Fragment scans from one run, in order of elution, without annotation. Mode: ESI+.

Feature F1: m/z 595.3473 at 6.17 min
509.274	100
215.090	62
476.406	59
501.480	59
561.208	59
214.115	57
454.750	57
111.122	56
377.816	56
537.552	56
135.053	55
428.409	55
514.362	54
332.863	53
481.773	53
489.192	53
344.144	52
413.270	51
448.094	51
469.252	51
277.177	49
303.146	49
343.156	49
528.786	48
592.443	48
183.098	47
551.307	47
591.812	47
335.971	46
495.889	46
499.516	46
535.699	46
215.121	45
287.163	45
290.043	45
459.712	45

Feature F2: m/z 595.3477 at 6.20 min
243.116	100
184.112	87
314.026	65
460.417	62
558.166	62
230.112	60
361.834	57
201.064	55
411.677	55
224.129	53
323.145	51
519.979	51
145.051	50
509.259	50
529.370	50
545.756	50
176.855	49
319.229	48
375.237	48
437.253	47
459.550	47
564.494	47
183.092	46
317.205	46
331.285	46
437.853	46
490.382	46
511.266	46
246.077	45
263.128	45
351.195	45
548.256	45
358.295	43
525.946	43
231.116	42
321.234	42

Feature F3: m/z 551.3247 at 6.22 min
548.316	100
127.039	96
199.102	75
342.017	75
505.125	75
465.240	71
137.132	58
456.947	57
372.389	55
501.743	54
132.990	52
314.023	52
229.081	51
135.003	49
171.067	49
177.009	49
329.285	49
466.249	48
392.751	47
397.094	47
509.908	47
332.914	46
463.771	46
549.557	46
125.062	45
359.207	45
527.961	45
181.057	44
452.707	44
485.296	44
208.060	43
287.154	43
407.287	43
438.207	43
217.023	42
328.105	42

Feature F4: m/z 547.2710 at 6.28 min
291.238	100
506.242	89
127.038	85
195.007	84
505.794	82
382.698	79
209.132	77
414.022	77
465.256	77
425.197	73
197.115	71
239.142	71
314.044	69
473.707	69
489.747	69
500.166	69
137.135	68
490.117	68
147.086	66
262.918	66
529.406	66
321.070	63
452.190	63
545.356	61
207.134	60
508.838	60
527.014	60
198.989	58

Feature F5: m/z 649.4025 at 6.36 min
337.236	100
207.099	80
338.236	18
335.192	18
353.205	16
208.105	15
631.418	11
507.310	10
609.219	10
155.108	9
211.065	9
326.129	9
492.787	9
646.376	9
180.990	9
421.246	9
371.211	8
422.117	8
81.972	8
422.984	8
336.198	8
492.720	8
313.025	7
492.243	7
624.990	7
184.074	7
601.311	7
647.136	7
181.046	7
185.055	7
336.968	7
337.351	7
632.395	7
632.441	7
449.726	7
515.315	7

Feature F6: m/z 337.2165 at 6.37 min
207.100	100
208.104	17
177.128	9
296.254	9
135.077	8
335.193	7
319.222	7
209.107	6
212.070	6
222.125	5
320.264	5
296.903	5
56.958	5
69.968	5
142.168	5
185.053	5
259.294	5
261.222	5
303.008	5
209.153	4
298.253	4
107.073	4
271.061	4
206.099	4
280.230	4
95.086	4
138.973	4
297.236	4
160.198	4
194.131	4
257.167	4
301.213	4
206.974	4
151.145	4
279.230	4
320.232	4

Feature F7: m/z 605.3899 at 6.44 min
381.302	100
502.889	78
603.866	76
147.009	71
447.816	71
145.966	65
249.026	64
404.104	64
506.797	63
205.088	61
332.964	60
547.859	60
602.653	60
314.901	58
419.234	58
443.505	57
495.130	57
588.283	57
418.876	56
460.860	54
581.134	54
299.994	53
233.196	51
316.967	51
325.216	51
569.255	51
601.462	51
188.056	50
319.214	50
560.226	50
589.286	50
593.241	50
317.815	49
510.109	49
562.820	49
603.272	43

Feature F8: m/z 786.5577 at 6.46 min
184.073	100
185.078	17
676.699	10
662.905	10
782.458	9
708.639	9
125.095	9
667.386	9
671.175	9
245.221	8
226.947	8
333.360	8
591.452	8
705.310	8
184.104	8
629.236	8
740.232	8
610.338	8
109.103	7
158.968	7
241.118	7
390.135	7
680.811	7
373.130	7
557.901	7
172.949	7
691.137	7
313.286	7
347.256	7
493.962	7
715.372	7
339.284	6
350.233	6
476.553	6
637.204	6
669.037	6

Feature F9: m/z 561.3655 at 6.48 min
288.913	100
528.500	87
290.949	83
380.968	79
456.815	79
354.148	75
408.952	75
442.717	73
490.240	73
549.383	71
430.879	69
559.255	68
211.143	67
448.229	65
434.900	63
559.365	61
334.844	60
469.782	59
337.230	57
423.156	57
212.104	56
288.939	56
324.215	56
455.684	55
520.019	55
473.222	53
107.087	52
290.087	49
406.203	49
438.869	49
167.105	48
365.138	48
442.161	48
471.228	48
552.060	48
508.232	47

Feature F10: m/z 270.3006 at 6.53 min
136.076	100
173.927	94
254.296	94
157.084	85
211.140	85
176.977	83
177.054	83
261.905	83
209.190	81
161.131	79
230.949	75
232.926	75
233.074	75
268.152	75
261.101	72
158.961	70
197.912	70
76.909	68
91.014	68
202.041	68
241.072	66
229.072	64

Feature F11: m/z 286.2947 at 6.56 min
138.975	100
216.976	98
207.128	85
227.064	85
257.217	85
263.069	83
277.223	81
90.974	80
242.242	74
165.214	65
230.892	65
258.906	65
268.304	65
284.294	65

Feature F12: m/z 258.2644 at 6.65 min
256.304	100
100.085	93
123.140	91
204.100	91
113.152	83
188.996	79
256.267	78
195.929	76
148.977	72
119.029	71
189.166	71
243.079	69
144.015	67
255.163	67
116.984	64
183.817	62
208.845	62
149.050	60
217.935	50

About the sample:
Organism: Cyanobacteria
MS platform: maXis
Preparation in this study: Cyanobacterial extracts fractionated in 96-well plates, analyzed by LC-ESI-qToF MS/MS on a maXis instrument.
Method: LC-ESI-qToF MS/MS, maXis
Study: Cyanobacteria
